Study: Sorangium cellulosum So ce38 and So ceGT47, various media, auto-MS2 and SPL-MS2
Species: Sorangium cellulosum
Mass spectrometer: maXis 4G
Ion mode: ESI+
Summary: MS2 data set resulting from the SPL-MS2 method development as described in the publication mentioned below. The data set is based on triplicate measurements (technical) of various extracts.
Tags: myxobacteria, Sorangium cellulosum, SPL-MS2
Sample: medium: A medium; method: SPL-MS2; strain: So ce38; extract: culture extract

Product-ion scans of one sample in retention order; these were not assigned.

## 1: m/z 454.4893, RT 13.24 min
**vs (>60%)** 303.232, 325.213
**m (5-25%)** 304.234, 326.217, 284.160, 342.182, 348.215, 261.185, 340.222, 283.167, 349.217, 327.221, 305.238

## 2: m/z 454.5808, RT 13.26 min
**vs (>60%)** 432.310
**s (25-60%)** 325.214
**m (5-25%)** 433.313, 303.231, 326.215, 434.317, 451.780, 284.159
**w (<5%)** 449.334, 341.176, 416.314, 348.214, 340.225, 304.238

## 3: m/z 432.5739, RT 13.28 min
**vs (>60%)** 303.232
**s (25-60%)** 304.234
**m (5-25%)** 175.148, 147.118, 189.164
**w (<5%)** 156.101, 305.236, 177.128, 285.222, 233.154, 173.132, 257.227, 167.106, 161.134

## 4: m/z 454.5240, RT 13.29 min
**vs (>60%)** 325.214
**s (25-60%)** 284.162, 326.215, 304.235
**m (5-25%)** 303.231, 152.068

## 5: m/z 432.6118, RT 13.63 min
**vs (>60%)** 303.232
**m (5-25%)** 304.234, 175.148, 156.102, 285.219, 173.132, 147.117, 187.148
**w (<5%)** 189.165, 305.238, 261.184, 197.133, 263.202, 277.215

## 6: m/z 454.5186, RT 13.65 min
**vs (>60%)** 325.213
**s (25-60%)** 326.219
**m (5-25%)** 283.167, 284.162

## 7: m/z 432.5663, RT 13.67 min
**vs (>60%)** 303.231
**m (5-25%)** 304.235, 175.148, 177.126, 285.222, 156.102, 161.132, 189.163
**w (<5%)** 176.151, 147.118, 222.157, 267.212, 305.236, 173.131

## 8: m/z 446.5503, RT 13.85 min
**vs (>60%)** 317.247
**m (5-25%)** 175.148, 318.251, 303.230, 156.100, 147.117, 197.128, 209.153, 319.254

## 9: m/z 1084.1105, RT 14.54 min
**vs (>60%)** 553.328
**s (25-60%)** 554.331
**m (5-25%)** 491.328, 555.333, 535.316
**w (<5%)** 509.339, 536.322, 492.332, 496.333, 510.339, 556.337, 439.256

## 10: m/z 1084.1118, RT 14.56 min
**vs (>60%)** 553.328
**s (25-60%)** 554.331
**m (5-25%)** 555.335, 491.326, 535.316, 492.329, 509.337
**w (<5%)** 1078.707, 513.336, 536.320, 495.324, 496.331, 556.336, 510.339

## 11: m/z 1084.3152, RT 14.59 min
**vs (>60%)** 553.328
**s (25-60%)** 554.331
**m (5-25%)** 491.327, 535.316, 555.333, 492.331
**w (<5%)** 509.337, 536.320, 556.337, 439.261

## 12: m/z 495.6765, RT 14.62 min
**vs (>60%)** 235.148, 233.132, 221.132, 247.147, 245.131, 209.131
**s (25-60%)** 301.194, 234.137, 207.117, 261.163, 219.116, 195.116, 259.147, 225.164

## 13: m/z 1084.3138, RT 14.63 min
**vs (>60%)** 553.328
**s (25-60%)** 554.331
**m (5-25%)** 491.326, 535.317, 555.333
**w (<5%)** 492.330, 536.322, 509.338, 556.337, 510.346

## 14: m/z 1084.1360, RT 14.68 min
**vs (>60%)** 553.328
**s (25-60%)** 554.330
**m (5-25%)** 491.326, 535.316, 536.316, 555.331, 509.338, 492.333, 429.316

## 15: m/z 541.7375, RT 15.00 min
**vs (>60%)** 337.261

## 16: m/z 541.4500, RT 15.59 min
**vs (>60%)** 541.450

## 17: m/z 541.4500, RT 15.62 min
**vs (>60%)** 541.450

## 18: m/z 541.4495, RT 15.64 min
**vs (>60%)** 541.450
**w (<5%)** 282.278

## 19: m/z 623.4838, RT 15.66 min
**vs (>60%)** 623.484
**m (5-25%)** 282.278

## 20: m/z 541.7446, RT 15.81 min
**vs (>60%)** 337.262
**s (25-60%)** 349.263, 338.266
**m (5-25%)** 200.133, 336.256, 201.130

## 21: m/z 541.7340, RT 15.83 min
**vs (>60%)** 337.263
**m (5-25%)** 338.268, 336.255, 200.129, 349.263

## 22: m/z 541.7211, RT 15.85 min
**vs (>60%)** 337.263
**s (25-60%)** 338.266
**m (5-25%)** 200.131, 349.261, 522.086, 199.124

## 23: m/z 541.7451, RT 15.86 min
**vs (>60%)** 337.264
**m (5-25%)** 338.267, 200.131, 331.281
**w (<5%)** 205.196, 313.274, 339.269

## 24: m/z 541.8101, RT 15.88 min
**vs (>60%)** 337.263
**s (25-60%)** 338.266
**m (5-25%)** 200.130
**w (<5%)** 205.194, 339.272, 201.133

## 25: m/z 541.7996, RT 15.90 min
**vs (>60%)** 337.263
**m (5-25%)** 338.266, 200.131, 313.274
**w (<5%)** 524.884, 331.283, 205.196, 339.271, 353.265

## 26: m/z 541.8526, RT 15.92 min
**vs (>60%)** 337.263
**m (5-25%)** 338.266, 200.130, 205.195
**w (<5%)** 313.274, 331.285, 339.269, 281.201

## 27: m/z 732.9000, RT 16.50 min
**vs (>60%)** 588.531, 589.534
**s (25-60%)** 591.497, 304.298, 559.505, 660.531, 570.520, 571.525, 561.518
**m (5-25%)** 592.499, 590.543, 362.304, 553.513, 306.276

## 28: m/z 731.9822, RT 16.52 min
**vs (>60%)** 588.534, 570.521
**s (25-60%)** 589.536, 304.299, 559.507, 591.498, 362.305, 571.526, 660.531
**m (5-25%)** 552.511, 561.518, 590.540, 553.514, 587.521

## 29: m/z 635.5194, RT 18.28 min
**vs (>60%)** 635.520
**m (5-25%)** 269.284, 622.513, 593.488, 623.517
**w (<5%)** 383.255, 365.246, 285.279, 613.535, 594.494, 309.279, 211.241, 270.286

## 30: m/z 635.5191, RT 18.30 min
**vs (>60%)** 635.520
**m (5-25%)** 622.512, 269.284, 593.489, 623.518, 211.244, 285.279
**w (<5%)** 613.544, 495.501, 594.490, 383.255

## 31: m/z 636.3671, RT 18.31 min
**vs (>60%)** 269.283
**s (25-60%)** 622.515, 383.254, 623.517, 593.488, 285.278
**m (5-25%)** 365.241, 286.286, 436.355, 594.492

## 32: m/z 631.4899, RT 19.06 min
**vs (>60%)** 631.489
**m (5-25%)** 337.272, 338.276, 599.494
**w (<5%)** 269.284

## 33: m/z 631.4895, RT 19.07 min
**vs (>60%)** 631.489
**m (5-25%)** 622.514, 599.505, 593.492, 337.272, 600.501
**w (<5%)** 531.402, 269.285, 419.312, 499.503, 623.521

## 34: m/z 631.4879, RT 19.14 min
**vs (>60%)** 631.489
**m (5-25%)** 337.274, 599.501, 622.514, 499.507, 600.506, 521.497, 263.236, 269.285
**w (<5%)** 617.513, 623.519

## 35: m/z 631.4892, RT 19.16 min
**vs (>60%)** 631.489
**m (5-25%)** 337.272, 599.503, 263.235, 277.215, 338.276
**w (<5%)** 600.501, 622.513, 521.492, 499.506

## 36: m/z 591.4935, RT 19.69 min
**vs (>60%)** 591.494
**m (5-25%)** 551.532, 589.517

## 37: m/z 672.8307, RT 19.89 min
**vs (>60%)** 531.474
**s (25-60%)** 532.478, 636.532
**m (5-25%)** 637.535, 227.129, 533.486
